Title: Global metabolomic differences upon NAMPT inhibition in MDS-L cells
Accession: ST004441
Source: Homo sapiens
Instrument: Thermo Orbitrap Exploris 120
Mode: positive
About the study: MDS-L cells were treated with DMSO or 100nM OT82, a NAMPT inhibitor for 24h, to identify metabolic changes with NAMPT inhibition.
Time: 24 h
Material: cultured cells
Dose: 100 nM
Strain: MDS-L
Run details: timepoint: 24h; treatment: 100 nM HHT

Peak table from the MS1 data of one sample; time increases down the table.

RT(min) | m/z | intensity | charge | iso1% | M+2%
1.82 | 797.054 | 2.6e5 | - | - | -
1.82 | 884.679 | 2.2e5 | - | - | -
1.83 | 701.494 | 4.3e5 | - | - | -
1.83 | 890.833 | 1.9e5 | - | - | -
1.83 | 343.212 | 4.0e5 | - | - | -
1.83 | 108.518 | 2.4e5 | - | - | -
1.83 | 385.220 | 2.4e5 | - | - | -
1.83 | 112.519 | 2.4e5 | - | - | -
1.83 | 361.222 | 2.2e5 | - | - | -
1.84 | 213.142 | 4.7e5 | - | - | -
1.84 | 218.211 | 3.5e5 | - | - | -
1.84 | 110.522 | 2.2e5 | - | - | -
1.84 | 100.014 | 2.1e5 | - | - | -
1.84 | 111.117 | 1.7e5 | - | - | -
1.84 | 99.014 | 3.6e5 | - | - | -
1.84 | 94.045 | 3.3e5 | - | - | -
1.84 | 132.102 | 1.3e5 | - | - | -
1.85 | 73.065 | 2.4e5 | - | - | -
1.85 | 169.086 | 1.5e5 | - | - | -
1.85 | 245.136 | 3.0e5 | - | - | -
1.85 | 257.168 | 1.7e5 | - | - | -
1.86 | 240.181 | 3.2e5 | - | - | -
1.86 | 321.131 | 1.5e5 | - | - | -
1.86 | 84.081 | 1.5e5 | - | - | -
1.86 | 325.126 | 1.3e5 | - | - | -
1.86 | 199.180 | 9.3e4 | - | - | -
1.86 | 116.071 | 8.7e4 | - | - | -
1.86 | 112.519 | 3.2e5 | - | - | -
1.86 | 355.064 | 2.2e5 | - | - | -
1.86 | 209.115 | 1.8e5 | - | - | -
1.87 | 172.133 | 1.0e5 | - | - | -
1.87 | 120.526 | 8.7e4 | - | - | -
1.87 | 237.110 | 6.9e4 | - | - | -
1.87 | 90.008 | 1.7e5 | - | - | -
1.87 | 194.115 | 1.4e5 | - | - | -
1.87 | 265.105 | 1.1e5 | - | - | -
1.88 | 329.160 | 4.7e5 | 1 | 20 | -
1.88 | 89.008 | 2.8e5 | - | - | -
1.88 | 77.999 | 2.1e5 | - | - | -
1.88 | 68.993 | 1.3e5 | - | - | -
1.88 | 496.340 | 1.2e5 | - | - | -
1.88 | 186.222 | 1.1e5 | - | - | -
1.88 | 375.099 | 9.8e4 | - | - | -
1.88 | 153.993 | 8.2e4 | - | - | -
1.88 | 87.004 | 8.0e4 | - | - | -
1.88 | 213.076 | 6.3e4 | - | - | -
1.88 | 99.014 | 4.3e5 | - | - | -
1.88 | 251.185 | 2.6e5 | - | - | -
1.88 | 303.058 | 1.1e5 | - | - | -
1.88 | 144.066 | 1.1e5 | - | - | -
1.88 | 344.215 | 7.5e4 | - | - | -
1.88 | 213.112 | 6.8e4 | - | - | -
1.88 | 183.988 | 5.2e4 | - | - | -
1.89 | 137.133 | 4.6e5 | - | - | -
1.89 | 170.096 | 2.1e5 | - | - | -
1.89 | 157.989 | 1.6e5 | - | - | -
1.89 | 311.146 | 9.5e4 | - | - | -
1.89 | 121.023 | 8.5e4 | - | - | -
1.89 | 101.012 | 8.1e4 | - | - | -
1.89 | 130.050 | 8.0e4 | - | - | -
1.89 | 155.992 | 6.5e4 | - | - | -
1.89 | 140.962 | 5.0e4 | - | - | -
1.89 | 271.115 | 1.6e5 | - | - | -
1.89 | 97.065 | 1.2e5 | - | - | -
1.89 | 360.751 | 1.1e5 | - | - | -
1.89 | 879.116 | 1.0e5 | - | - | -
1.89 | 441.246 | 9.8e4 | - | - | -
1.89 | 271.152 | 8.0e4 | - | - | -
1.89 | 236.957 | 7.0e4 | - | - | -
1.89 | 291.120 | 5.5e4 | - | - | -
1.89 | 730.267 | 5.5e4 | - | - | -
1.89 | 277.105 | 5.0e4 | - | - | -
1.89 | 101.096 | 4.6e4 | - | - | -
1.90 | 262.238 | 3.3e5 | - | - | -
1.90 | 198.149 | 2.2e5 | - | - | -
1.90 | 253.177 | 1.9e5 | - | - | -
1.90 | 159.969 | 1.7e5 | - | - | -
1.90 | 334.186 | 1.5e5 | - | - | -
1.90 | 299.149 | 1.4e5 | - | - | -
1.90 | 216.159 | 1.4e5 | - | - | -
1.90 | 133.975 | 1.2e5 | - | - | -
1.90 | 238.141 | 1.2e5 | - | - | -
1.90 | 187.096 | 9.4e4 | - | - | -
1.90 | 81.070 | 8.7e4 | - | - | -
1.90 | 111.969 | 8.1e4 | - | - | -
1.90 | 235.094 | 7.7e4 | - | - | -
1.90 | 78.999 | 6.8e4 | - | - | -
1.90 | 177.164 | 6.5e4 | - | - | -
1.90 | 357.152 | 6.5e4 | - | - | -
1.90 | 69.070 | 5.3e4 | - | - | -
1.90 | 225.112 | 4.9e4 | - | - | -
1.90 | 117.960 | 3.3e5 | - | - | -
1.90 | 267.156 | 1.8e5 | - | - | -
1.90 | 456.126 | 1.2e5 | - | - | -
1.90 | 337.162 | 6.5e4 | - | - | -
1.90 | 165.091 | 6.0e4 | - | - | -
1.90 | 128.107 | 5.7e4 | - | - | -
1.90 | 343.174 | 5.0e4 | - | - | -
1.90 | 239.128 | 4.4e4 | - | - | -
1.91 | 260.222 | 2.8e5 | - | - | -
1.91 | 244.227 | 2.5e5 | - | - | -
1.91 | 90.008 | 1.5e5 | - | - | -
1.91 | 120.026 | 1.4e5 | - | - | -
1.91 | 140.996 | 1.3e5 | - | - | -
1.91 | 879.517 | 1.2e5 | - | - | -
1.91 | 879.317 | 8.7e4 | - | - | -
1.91 | 259.154 | 7.6e4 | - | - | -
1.91 | 160.984 | 5.7e4 | - | - | -
1.91 | 227.164 | 5.5e4 | - | - | -
1.91 | 345.227 | 1.7e5 | - | - | -
1.91 | 313.163 | 7.2e4 | - | - | -
1.91 | 207.099 | 6.6e4 | - | - | -
1.91 | 530.324 | 5.4e4 | - | - | -
1.91 | 74.060 | 4.8e4 | - | - | -
1.91 | 102.509 | 4.8e4 | - | - | -
1.91 | 201.112 | 4.5e4 | - | - | -
1.92 | 229.141 | 2.9e5 | - | - | -
1.92 | 178.991 | 1.1e5 | - | - | -
1.92 | 199.169 | 9.1e4 | - | - | -
1.92 | 274.165 | 8.8e4 | - | - | -
1.92 | 302.196 | 8.1e4 | - | - | -
1.92 | 454.293 | 7.9e4 | - | - | -
1.92 | 172.977 | 6.9e4 | - | - | -
1.92 | 125.096 | 6.0e4 | - | - | -
1.92 | 877.119 | 5.9e4 | - | - | -
1.92 | 185.997 | 5.2e4 | - | - | -
1.92 | 283.263 | 5.0e4 | - | - | -
1.92 | 875.917 | 3.5e5 | - | - | -
1.92 | 279.120 | 2.0e5 | - | - | -
1.92 | 101.509 | 1.9e5 | - | - | -
1.92 | 239.089 | 1.7e5 | - | - | -
1.92 | 293.136 | 1.0e5 | - | - | -
1.92 | 882.316 | 8.5e4 | - | - | -
1.92 | 309.131 | 8.0e4 | - | - | -
1.92 | 167.055 | 7.1e4 | - | - | -
1.92 | 92.504 | 6.1e4 | - | - | -
1.92 | 167.986 | 5.8e4 | - | - | -
1.92 | 239.162 | 5.1e4 | - | - | -
1.92 | 241.143 | 4.5e4 | - | - | -
1.92 | 149.045 | 4.1e4 | - | - | -
1.93 | 158.986 | 3.6e5 | - | - | -
1.93 | 131.974 | 2.7e5 | - | - | -
1.93 | 331.209 | 2.0e5 | - | - | -
1.93 | 876.719 | 1.7e5 | - | - | -
1.93 | 174.957 | 1.7e5 | - | - | -
1.93 | 251.125 | 1.3e5 | - | - | -
1.93 | 309.227 | 1.0e5 | - | - | -
1.93 | 882.716 | 8.1e4 | - | - | -
1.93 | 161.970 | 6.3e4 | - | - | -
1.93 | 351.142 | 5.6e4 | - | - | -
1.93 | 142.123 | 5.2e4 | - | - | -
1.93 | 114.966 | 4.3e4 | - | - | -
1.93 | 172.006 | 4.2e4 | - | - | -
1.93 | 876.118 | 4.5e5 | - | - | -
1.93 | 99.014 | 3.3e5 | - | - | -
1.93 | 116.524 | 9.8e4 | - | - | -
1.93 | 167.107 | 8.1e4 | - | - | -
1.93 | 349.259 | 6.5e4 | - | - | -
1.93 | 354.932 | 6.1e4 | - | - | -
1.93 | 878.916 | 5.6e4 | - | - | -
1.93 | 177.127 | 4.9e4 | - | - | -
1.93 | 106.086 | 3.8e4 | - | - | -
1.93 | 172.152 | 3.2e4 | - | - | -
1.93 | 132.531 | 4.6e5 | - | - | -
1.93 | 145.122 | 4.3e5 | - | - | -
1.93 | 186.981 | 3.8e5 | - | - | -
1.93 | 199.094 | 1.2e5 | - | - | -
1.93 | 257.136 | 1.1e5 | - | - | -
1.93 | 153.091 | 9.8e4 | - | - | -
1.93 | 269.139 | 8.8e4 | - | - | -
1.93 | 101.012 | 7.1e4 | - | - | -
1.93 | 80.948 | 5.3e4 | - | - | -
1.93 | 221.154 | 4.4e4 | - | - | -
1.93 | 316.212 | 3.4e4 | - | - | -
1.93 | 274.201 | 3.3e4 | - | - | -
1.94 | 91.505 | 3.9e5 | - | - | -
1.94 | 212.164 | 3.3e5 | - | - | -
1.94 | 230.175 | 2.1e5 | - | - | -
1.94 | 279.156 | 1.8e5 | - | - | -
1.94 | 875.717 | 1.8e5 | - | - | -
1.94 | 252.157 | 1.8e5 | - | - | -
1.94 | 544.340 | 1.7e5 | 1 | 36 | -
1.94 | 107.070 | 1.2e5 | - | - | -
1.94 | 207.159 | 9.1e4 | - | - | -
1.94 | 143.959 | 8.9e4 | - | - | -
1.94 | 290.196 | 6.1e4 | - | - | -
1.94 | 89.060 | 5.5e4 | - | - | -
1.94 | 348.202 | 4.6e4 | - | - | -
1.94 | 839.261 | 4.5e4 | - | - | -
1.94 | 238.907 | 3.5e4 | - | - | -
1.94 | 251.162 | 4.7e5 | 1 | 13 | -
1.94 | 367.209 | 1.9e5 | - | - | -
1.94 | 211.169 | 1.4e5 | - | - | -
1.94 | 303.120 | 1.3e5 | - | - | -
1.94 | 882.516 | 9.6e4 | - | - | -
1.94 | 113.519 | 7.5e4 | - | - | -
1.94 | 69.994 | 6.2e4 | - | - | -
1.94 | 193.159 | 5.2e4 | - | - | -
1.94 | 150.996 | 4.8e4 | - | - | -
1.94 | 335.147 | 4.6e4 | - | - | -
